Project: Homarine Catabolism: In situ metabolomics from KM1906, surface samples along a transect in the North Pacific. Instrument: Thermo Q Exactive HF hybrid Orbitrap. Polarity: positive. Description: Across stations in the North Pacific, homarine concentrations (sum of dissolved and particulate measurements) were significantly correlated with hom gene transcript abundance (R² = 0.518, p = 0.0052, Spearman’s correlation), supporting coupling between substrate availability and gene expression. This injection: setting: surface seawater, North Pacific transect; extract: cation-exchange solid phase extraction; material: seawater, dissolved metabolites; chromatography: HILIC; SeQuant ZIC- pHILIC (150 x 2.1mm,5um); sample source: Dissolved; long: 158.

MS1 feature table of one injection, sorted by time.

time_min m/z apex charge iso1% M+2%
1.28 235.081 2.4e4 - - -
1.28 154.134 1.8e4 - - -
1.30 126.075 2.1e4 - - -
1.30 113.071 1.5e4 - - -
1.31 397.167 1.7e4 - - -
1.31 230.085 1.6e4 - - -
1.33 340.349 1.5e4 - - -
1.34 126.092 1.9e4 - - -
1.34 109.065 1.5e4 - - -
1.36 371.327 1.7e4 - - -
1.36 230.175 1.7e4 - - -
1.41 227.345 2.0e4 - - -
1.41 71.050 1.9e4 - - -
1.41 166.086 1.5e4 - - -
1.41 60.058 1.5e4 - - -
1.42 554.177 4.6e4 1 53 33
1.42 256.166 2.4e4 - - -
1.42 367.998 1.9e4 - - -
1.42 166.050 1.8e4 - - -
1.42 278.212 1.6e4 - - -
1.42 776.235 1.5e4 - - -
1.42 533.281 1.5e4 - - -
1.44 588.503 7.0e4 1 55 -
1.44 680.481 6.0e4 1 43 -
1.44 480.158 4.3e4 1 27 -
1.44 628.195 4.1e4 1 56 -
1.44 105.045 3.9e4 - - -
1.44 391.074 3.3e4 - - -
1.44 702.215 3.3e4 - - -
1.44 531.408 3.2e4 - - -
1.44 576.466 2.9e4 1 50 -
1.44 663.455 2.8e4 - - -
1.44 385.948 1.9e4 - - -
1.44 322.911 1.7e4 - - -
1.44 537.396 1.7e4 - - -
1.44 104.108 1.7e4 - - -
1.44 297.082 1.7e4 - - -
1.44 120.056 1.6e4 - - -
1.44 288.253 1.5e4 - - -
1.45 576.536 5.2e4 1 32 -
1.45 223.064 4.1e4 - - -
1.45 563.472 3.4e4 - - -
1.45 535.439 3.4e4 - - -
1.45 389.112 2.9e4 - - -
1.45 573.467 2.4e4 - - -
1.45 384.146 1.9e4 - - -
1.47 312.041 2.0e4 - - -
1.49 60.045 4.7e4 - - -
1.50 488.301 5.2e4 1 39 -
1.50 394.353 2.1e4 - - -
1.50 399.891 1.7e4 - - -
1.50 117.066 1.5e4 - - -
1.52 316.285 1.8e4 - - -
1.53 473.265 7.1e4 1 40 -
1.53 281.139 4.2e4 - - -
1.53 307.097 2.3e4 - - -
1.53 330.264 1.5e4 - - -
1.55 119.086 6.4e4 - - -
1.55 246.149 2.9e4 - - -
1.55 227.201 1.9e4 - - -
1.55 251.223 1.6e4 - - -
1.56 316.321 4.4e4 - - -
1.56 198.149 1.6e4 - - -
1.58 261.144 6.3e4 - - -
1.58 185.154 3.4e4 - - -
1.58 328.223 2.4e4 - - -
1.58 228.150 1.9e4 - - -
1.60 195.138 4.9e4 - - -
1.60 84.058 3.3e4 - - -
1.60 205.144 2.7e4 - - -
1.60 199.049 2.1e4 - - -
1.60 280.176 1.9e4 - - -
1.60 322.187 1.7e4 - - -
1.61 171.138 5.0e4 - - -
1.61 213.149 3.4e4 - - -
1.61 254.139 2.3e4 - - -
1.61 343.154 2.0e4 - - -
1.63 235.154 7.1e4 - - -
1.63 230.175 5.9e4 - - -
1.63 316.189 4.6e4 - - -
1.63 209.117 3.2e4 - - -
1.63 391.961 2.1e4 - - -
1.63 246.134 1.9e4 - - -
1.63 155.047 1.9e4 - - -
1.64 294.952 7.2e4 - - -
1.64 313.996 4.6e4 - - -
1.64 157.123 3.9e4 - - -
1.64 199.133 3.3e4 - - -
1.64 250.051 3.2e4 - - -
1.64 172.170 3.0e4 - - -
1.64 302.196 2.6e4 - - -
1.64 249.170 2.1e4 - - -
1.64 309.227 1.7e4 - - -
1.64 282.170 1.6e4 - - -
1.66 192.138 7.2e4 - - -
1.66 261.121 6.4e4 - - -
1.66 252.181 5.8e4 - - -
1.66 288.290 5.7e4 - - -
1.66 216.095 5.5e4 - - -
1.66 238.165 5.3e4 - - -
1.66 105.070 4.8e4 - - -
1.66 87.045 4.6e4 - - -
1.66 221.138 4.3e4 - - -
1.66 255.159 4.2e4 - - -
1.66 272.143 4.2e4 - - -
1.66 280.212 4.2e4 - - -
1.66 335.979 4.1e4 - - -
1.66 287.179 4.1e4 - - -
1.66 225.149 4.1e4 - - -
1.66 272.186 3.9e4 - - -
1.66 144.081 3.5e4 - - -
1.66 396.917 3.3e4 - - -
1.66 129.091 3.1e4 - - -
1.66 216.123 3.0e4 - - -
1.66 274.165 2.7e4 - - -
1.66 288.181 2.6e4 - - -
1.66 108.045 2.5e4 - - -
1.66 332.147 2.4e4 - - -
1.66 192.123 2.3e4 - - -
1.66 332.186 2.3e4 - - -
1.66 258.054 2.3e4 - - -
1.66 211.170 2.2e4 - - -
1.66 120.081 2.1e4 - - -
1.66 242.175 2.0e4 - - -
1.66 250.165 2.0e4 - - -
1.66 147.117 1.7e4 - - -
1.66 397.142 1.5e4 - - -
1.67 252.217 6.1e4 - - -
1.67 85.051 4.8e4 - - -
1.67 231.159 4.3e4 - - -
1.67 107.061 3.7e4 - - -
1.67 140.011 3.6e4 - - -
1.67 106.066 3.2e4 - - -
1.69 111.081 7.6e4 - - -
1.69 123.081 6.8e4 - - -
1.69 300.217 6.4e4 - - -
1.69 183.138 5.2e4 - - -
1.69 177.149 4.8e4 - - -
1.69 211.133 4.7e4 - - -
1.69 155.070 4.1e4 - - -
1.69 159.031 3.5e4 - - -
1.69 266.196 3.2e4 - - -
1.69 244.155 2.9e4 - - -
1.69 142.004 2.6e4 - - -
1.69 198.128 2.5e4 - - -
1.69 237.091 2.4e4 - - -
1.69 255.102 2.3e4 - - -
1.69 179.107 2.2e4 - - -
1.69 128.144 2.0e4 - - -
1.69 232.114 1.6e4 - - -
1.71 200.128 6.5e4 - - -
1.71 96.056 5.1e4 - - -
1.71 120.056 4.8e4 - - -
1.71 268.212 4.0e4 - - -
1.71 362.170 4.0e4 - - -
1.71 147.102 3.9e4 - - -
1.71 145.122 3.5e4 - - -
1.71 193.123 3.5e4 - - -
1.71 197.117 3.3e4 - - -
1.71 228.160 3.1e4 - - -
1.71 151.097 2.8e4 - - -
1.71 296.243 2.3e4 - - -
1.71 113.071 2.2e4 - - -
1.71 70.041 1.7e4 - - -
1.72 197.154 4.5e4 - - -
1.72 177.112 3.8e4 - - -
1.72 268.155 3.2e4 - - -
1.72 113.060 3.2e4 - - -
1.72 240.181 2.7e4 - - -
1.72 195.102 2.6e4 - - -
1.72 232.191 2.5e4 - - -
1.72 160.023 2.2e4 - - -
1.74 115.076 7.3e4 - - -
1.74 148.097 5.6e4 - - -
1.74 154.123 4.6e4 - - -
1.74 178.123 4.4e4 - - -
1.74 77.039 3.6e4 - - -
1.74 215.164 3.3e4 - - -
1.74 153.128 3.1e4 - - -
1.74 304.249 2.9e4 - - -
1.74 81.071 2.8e4 - - -
1.74 133.101 2.8e4 - - -
1.74 110.072 2.8e4 - - -
1.74 131.163 2.6e4 - - -
1.74 99.045 2.6e4 - - -
1.74 84.058 2.5e4 - - -
1.74 290.233 2.2e4 - - -
1.75 210.059 7.6e4 - - -
1.75 123.117 7.1e4 - - -
1.75 111.044 6.0e4 - - -
1.75 209.154 5.0e4 - - -
1.75 188.107 4.1e4 - - -
1.75 326.197 3.7e4 - - -
1.75 145.134 3.6e4 - - -
1.75 273.254 3.5e4 - - -
1.75 157.086 3.4e4 - - -
1.75 186.091 2.9e4 - - -
1.75 288.217 2.9e4 - - -
1.75 84.081 2.8e4 - - -
1.75 246.206 2.8e4 - - -
